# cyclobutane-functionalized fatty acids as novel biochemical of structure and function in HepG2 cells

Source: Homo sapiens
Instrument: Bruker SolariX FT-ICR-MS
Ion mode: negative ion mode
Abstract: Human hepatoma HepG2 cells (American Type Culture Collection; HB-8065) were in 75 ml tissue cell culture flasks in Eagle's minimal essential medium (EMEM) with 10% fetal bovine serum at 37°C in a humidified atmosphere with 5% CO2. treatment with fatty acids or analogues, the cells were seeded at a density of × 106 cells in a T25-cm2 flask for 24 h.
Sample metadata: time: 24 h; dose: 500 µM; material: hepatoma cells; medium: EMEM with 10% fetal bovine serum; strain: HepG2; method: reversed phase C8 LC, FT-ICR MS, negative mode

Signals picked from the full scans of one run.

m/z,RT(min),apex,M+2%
787.568,24.72,8.1e4,-
707.531,24.74,1.3e5,-
832.573,24.75,1.2e5,-
714.483,24.75,9.2e4,-
568.485,24.77,8.4e4,-
276.875,24.77,6.8e4,-
835.488,24.79,9.9e4,-
660.457,24.79,7.1e4,-
776.525,24.80,1.3e5,-
710.550,24.81,1.5e5,-
278.188,24.81,1.3e5,-
262.199,24.81,1.3e5,-
268.537,24.81,5.7e4,-
659.452,24.83,1.5e5,-
849.528,24.83,1.0e5,-
861.549,24.84,1.3e5,-
750.512,24.84,9.1e4,-
278.522,24.86,8.5e4,-
287.530,24.86,5.4e4,-
1013.594,24.89,1.5e5,-
619.423,24.89,7.9e4,-
774.521,24.93,1.1e5,-
763.475,24.95,1.2e5,-
646.440,24.96,8.5e4,-
804.536,24.98,1.5e5,-
788.474,24.99,1.1e5,-
996.599,25.05,1.2e5,-
808.578,25.07,1.2e5,-
888.493,25.08,1.3e5,-
671.451,25.08,1.1e5,-
700.478,25.10,1.2e5,-
443.776,25.11,1.2e5,-
177.523,25.11,9.5e4,-
194.176,25.13,9.4e4,-
776.526,25.16,1.1e5,-
608.515,25.20,6.9e4,-
661.491,25.23,1.4e5,-
1498.007,25.25,1.2e5,-
561.479,25.25,9.4e4,-
806.475,25.26,1.1e5,-
282.879,25.26,7.7e4,-
369.249,25.29,1.1e5,-
1602.989,25.29,1.0e5,-
727.495,25.29,9.4e4,-
147.709,25.29,9.2e4,-
287.867,25.31,1.3e5,-
981.098,25.31,1.2e5,-
848.520,25.31,9.1e4,-
687.506,25.32,1.4e5,-
764.451,25.32,1.4e5,-
382.772,25.32,1.3e5,-
847.567,25.32,9.5e4,-
382.257,25.35,1.5e5,-
585.463,25.35,1.4e5,-
746.495,25.35,1.2e5,-
1546.014,25.37,1.4e5,-
152.912,25.37,1.2e5,-
581.516,25.37,1.1e5,-
584.515,25.38,9.5e4,-
1527.970,25.40,1.3e5,-
776.525,25.40,1.1e5,-
1551.983,25.40,1.0e5,-
253.514,25.43,1.1e5,-
854.558,25.43,9.5e4,-
662.463,25.44,1.0e5,-
862.535,25.47,1.3e5,-
786.487,25.49,1.3e5,-
249.198,25.49,8.2e4,-
645.437,25.49,7.2e4,-
787.548,25.50,9.4e4,-
714.448,25.52,1.3e5,-
859.668,25.52,9.3e4,-
827.083,25.53,1.5e5,-
1475.957,25.53,1.4e5,-
826.559,25.53,1.0e5,-
714.533,25.55,1.5e5,-
597.455,25.55,1.1e5,-
262.186,25.55,1.0e5,-
832.574,25.56,1.4e5,-
1605.007,25.56,1.3e5,-
1632.028,25.56,1.0e5,-
142.908,25.56,9.5e4,-
278.860,25.56,5.7e4,-
824.523,25.58,1.3e5,-
917.576,25.59,1.2e5,-
1405.951,25.59,1.1e5,-
275.531,25.59,6.9e4,-
1502.971,25.61,1.4e5,-
664.510,25.61,1.2e5,-
357.250,25.61,1.1e5,-
1279.763,25.61,1.1e5,-
258.526,25.61,7.8e4,-
276.875,25.61,5.9e4,-
1467.964,25.62,1.2e5,-
713.496,25.67,1.4e5,-
1025.219,25.68,1.1e5,-
740.462,25.70,1.5e5,-
1500.025,25.70,1.3e5,-
857.652,25.70,1.2e5,-
250.850,25.70,6.7e4,-
749.500,25.71,8.7e4,-
148.112,25.71,7.2e4,-
1501.028,25.74,1.2e5,-
850.537,25.74,9.1e4,-
270.859,25.76,1.1e5,-
742.496,25.77,9.4e4,-
903.573,25.77,9.1e4,-
1522.010,25.79,1.4e5,-
1065.739,25.79,1.0e5,-
854.557,25.80,1.5e5,-
886.593,25.80,1.0e5,-
860.579,25.80,8.6e4,-
762.512,25.82,1.3e5,-
981.097,25.82,1.0e5,-
700.485,25.82,7.2e4,-
282.879,25.82,5.2e4,-
835.508,25.85,1.1e5,-
859.505,25.86,7.2e4,-
1558.005,25.88,1.4e5,-
395.279,25.88,7.0e4,-
775.514,25.91,1.3e5,-
832.589,25.92,9.2e4,-
804.530,25.92,8.5e4,-
801.528,25.94,1.3e5,-
636.544,25.94,1.3e5,-
858.503,25.94,1.0e5,-
1038.641,25.97,1.1e5,-
864.551,25.97,1.1e5,-
761.498,26.04,1.1e5,-
842.613,26.06,1.2e5,-
704.500,26.06,9.4e4,-
747.522,26.06,8.9e4,-
740.541,26.07,1.4e5,-
242.850,26.07,8.4e4,-
988.662,26.09,1.2e5,-
610.550,26.09,1.1e5,-
740.471,26.10,1.4e5,-
728.523,26.10,9.5e4,-
249.532,26.10,6.1e4,-
741.484,26.13,1.3e5,-
370.771,26.15,5.2e4,-
1495.989,26.16,1.4e5,-
249.198,26.19,1.4e5,-
1522.013,26.19,1.3e5,-
804.527,26.19,8.7e4,-
649.927,26.21,6.4e4,-
1553.056,26.22,1.2e5,-
819.552,26.24,1.2e5,-
800.606,26.24,1.1e5,-
766.436,26.27,1.3e5,-
698.497,26.27,1.0e5,-
830.515,26.28,1.3e5,-
264.195,26.30,9.2e4,-
1279.774,26.31,1.5e5,-
832.575,26.31,1.2e5,-
191.640,26.31,7.1e4,-
859.667,26.33,1.3e5,-
153.516,26.33,9.4e4,-
383.292,26.33,8.0e4,-
1500.018,26.34,1.2e5,-
806.555,26.34,9.6e4,-
943.672,26.34,9.0e4,-
717.493,26.34,8.9e4,-
768.499,26.36,1.2e5,-
981.100,26.36,1.1e5,-
692.540,26.36,1.1e5,-
653.523,26.36,1.1e5,-
1555.997,26.40,1.3e5,-
839.540,26.40,1.1e5,-
856.626,26.41,1.1e5,-
996.704,26.43,1.4e5,-
776.544,26.43,9.9e4,-
762.512,26.44,1.2e5,-
688.477,26.50,7.3e4,-
1503.042,26.52,1.3e5,-
1169.718,26.52,1.3e5,-
344.257,26.53,1.2e5,-
1006.641,26.55,1.4e5,-
716.448,26.55,8.3e4,-
878.567,26.56,1.4e5,-
724.512,26.56,1.4e5,-
358.257,26.56,1.3e5,-
785.495,26.56,1.0e5,-
643.530,26.56,7.2e4,-
185.640,26.56,6.1e4,-
960.670,26.58,9.3e4,-
962.745,26.59,1.0e5,-
143.312,26.59,1.0e5,-
335.584,26.59,7.6e4,-
371.290,26.59,6.7e4,-
185.643,26.59,5.7e4,-
1366.034,26.61,1.1e5,-
495.396,26.61,9.9e4,-
694.556,26.62,9.3e4,-
148.716,26.62,8.4e4,-
1534.022,26.64,1.4e5,-
1339.021,26.64,1.1e5,-
1542.120,26.64,1.1e5,-
746.533,26.64,1.1e5,-
486.725,26.64,1.1e5,-
